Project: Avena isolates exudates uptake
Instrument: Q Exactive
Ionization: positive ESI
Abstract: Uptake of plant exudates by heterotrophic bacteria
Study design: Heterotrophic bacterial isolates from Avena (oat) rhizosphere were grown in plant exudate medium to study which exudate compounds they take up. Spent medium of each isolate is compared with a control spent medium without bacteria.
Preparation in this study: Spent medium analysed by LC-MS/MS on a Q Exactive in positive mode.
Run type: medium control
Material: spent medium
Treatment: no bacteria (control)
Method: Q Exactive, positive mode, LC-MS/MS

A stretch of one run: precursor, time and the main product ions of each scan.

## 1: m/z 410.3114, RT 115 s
> 50 %: [393.285 103.076 103.040]
10–50 %: [410.312 394.289 253.129 235.118 207.124 147.066 133.086 121.086 89.061 85.102 71.087 59.050 57.071]
≤ 10 %: [347.280 273.244 147.102 131.071 87.045 83.086]

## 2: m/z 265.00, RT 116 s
> 50 %: [241.988]
10–50 %: [256.004 223.977]

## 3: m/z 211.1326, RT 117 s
> 50 %: [211.132 193.123 81.034]
10–50 %: [175.112 157.101 147.117 133.102 131.086 119.086 111.081 105.071 95.050 91.055 83.086 83.050 81.071]
≤ 10 %: [165.128 137.097 129.071 121.102 79.055 67.055]

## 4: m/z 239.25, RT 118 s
> 50 %: [239.249 89.061]
10–50 %: [133.086]
≤ 10 %: [195.123 177.113 151.097]

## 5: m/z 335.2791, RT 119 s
> 50 %: [335.281 195.124 133.087 89.061 85.102]
10–50 %: [177.113 71.087 57.071]
≤ 10 %: [151.098 107.071 99.118 83.086]

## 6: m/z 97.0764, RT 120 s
> 50 %: [97.077]
10–50 %: [69.046]

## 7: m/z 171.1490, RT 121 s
> 50 %: [171.150 89.072]
10–50 %: [72.045]
≤ 10 %: [154.123 125.097 123.056 114.092 83.086]

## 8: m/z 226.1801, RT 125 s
> 50 %: [226.181]
10–50 %: [181.159 180.175 163.149 121.102 95.086 83.087 81.071]
≤ 10 %: [209.095 208.170 198.186 173.133 128.108 114.962 114.092 109.102 107.086 97.102 97.066 93.071 67.055 57.071]

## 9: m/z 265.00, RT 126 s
> 50 %: [241.988]
10–50 %: [256.004 223.978]
≤ 10 %: [87.045]

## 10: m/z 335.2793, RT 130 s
> 50 %: [335.280 195.123 133.086 89.061]
10–50 %: [177.112 85.102 71.087 57.071]
≤ 10 %: [151.097 107.071 99.117]

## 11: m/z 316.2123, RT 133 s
> 50 %: [316.213 102.092]
10–50 %: [123.118]
≤ 10 %: [128.108 62.061]

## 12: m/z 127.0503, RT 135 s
> 50 %: [127.051]
10–50 %: [113.035 110.024]
≤ 10 %: [110.061 109.102 109.066 109.040 99.045 95.061 95.025 87.082 85.029 84.045 82.066 81.071 81.035 69.035 56.051 54.035]

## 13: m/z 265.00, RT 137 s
> 50 %: [241.988]
10–50 %: [256.004 223.978]

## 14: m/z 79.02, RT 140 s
> 50 %: [79.022 63.999]
10–50 %: [61.012]
≤ 10 %: [62.020]

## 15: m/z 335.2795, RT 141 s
> 50 %: [335.280 195.123 133.087 89.061 85.102]
10–50 %: [177.113 107.071 71.087 57.071]
≤ 10 %: [151.097 99.118 83.086]

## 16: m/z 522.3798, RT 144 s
> 50 %: [522.383 505.354 487.343 469.333]
10–50 %: [506.355 488.347 470.335 451.323 433.310 427.284 393.279 307.227 249.149 231.138 223.170 205.160 203.144 187.149 175.148]
≤ 10 %: [201.164 189.165 173.133]

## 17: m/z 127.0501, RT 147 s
> 50 %: [113.035]
10–50 %: [127.051 95.025]
≤ 10 %: [110.024 84.045]

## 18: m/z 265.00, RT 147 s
> 50 %: [241.988]
10–50 %: [256.004 223.978]

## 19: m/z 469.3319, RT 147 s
> 50 %: [469.334]
10–50 %: [451.321 205.159]
≤ 10 %: [439.324 433.312 427.287 421.314 411.292 233.155 231.139 223.170 215.144 213.128 203.144 201.164 191.144 189.129 187.149 175.149 173.134 161.134 121.102]

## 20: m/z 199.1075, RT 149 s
> 50 %: [199.109 116.108]
10–50 %: [181.098 181.077 167.082 153.103 125.071 111.117 100.077 74.097 70.066]
≤ 10 %: [182.082 117.111 69.071]

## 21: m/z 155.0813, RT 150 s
> 50 %: [155.082]
10–50 %: [138.079 137.071 113.072 96.045 95.061]
≤ 10 %: [141.066 138.055 136.076 127.087 127.051 126.056 123.054 123.045 109.102 109.077 109.065 95.050 86.061 81.071 70.066 58.066]

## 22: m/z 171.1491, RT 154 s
> 50 %: [171.150 89.072]
10–50 %: [72.045]
≤ 10 %: [154.124 111.056 96.082 83.087]

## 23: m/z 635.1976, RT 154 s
> 50 %: [447.130]
10–50 %: [635.198 448.133 327.087 285.077 189.076 171.066 129.055]
≤ 10 %: [515.157 429.118 411.108 297.076 111.045 85.029 83.050 69.035]

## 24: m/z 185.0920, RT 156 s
> 50 %: [185.093]
10–50 %: [157.098 70.066]
≤ 10 %: [167.082 166.051 140.071 139.087 137.072 125.072 111.056 99.056 98.061 60.046]

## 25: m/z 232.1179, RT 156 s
> 50 %: [174.077 126.056 84.045]
10–50 %: [232.119 114.056]

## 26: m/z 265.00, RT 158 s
> 50 %: [241.988]
10–50 %: [256.004 223.978 150.078 149.033]
≤ 10 %: [120.081]

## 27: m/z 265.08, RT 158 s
> 50 %: [265.080 241.988]
10–50 %: [256.004 223.977 150.078 149.033]
≤ 10 %: [120.081]

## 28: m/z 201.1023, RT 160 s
> 50 %: [201.103]
10–50 %: [184.100]
≤ 10 %: [174.092 173.072 159.092 158.097 145.077 141.066 137.072 130.066 118.066 116.050 95.061 84.045 69.046]

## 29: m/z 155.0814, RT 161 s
> 50 %: [155.082]
10–50 %: [137.071 109.077 96.045 95.061 68.051 58.066]
≤ 10 %: [138.055 136.076 126.055 125.071 123.056 112.076 110.061 109.102 96.069 84.045 83.050 73.077 70.066 61.012]

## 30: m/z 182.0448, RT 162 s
> 50 %: [182.046]
10–50 %: [164.035 154.050 136.040 108.045]
≤ 10 %: [165.066 164.071 163.050 122.071 110.061 100.051 95.050 95.013 70.066]
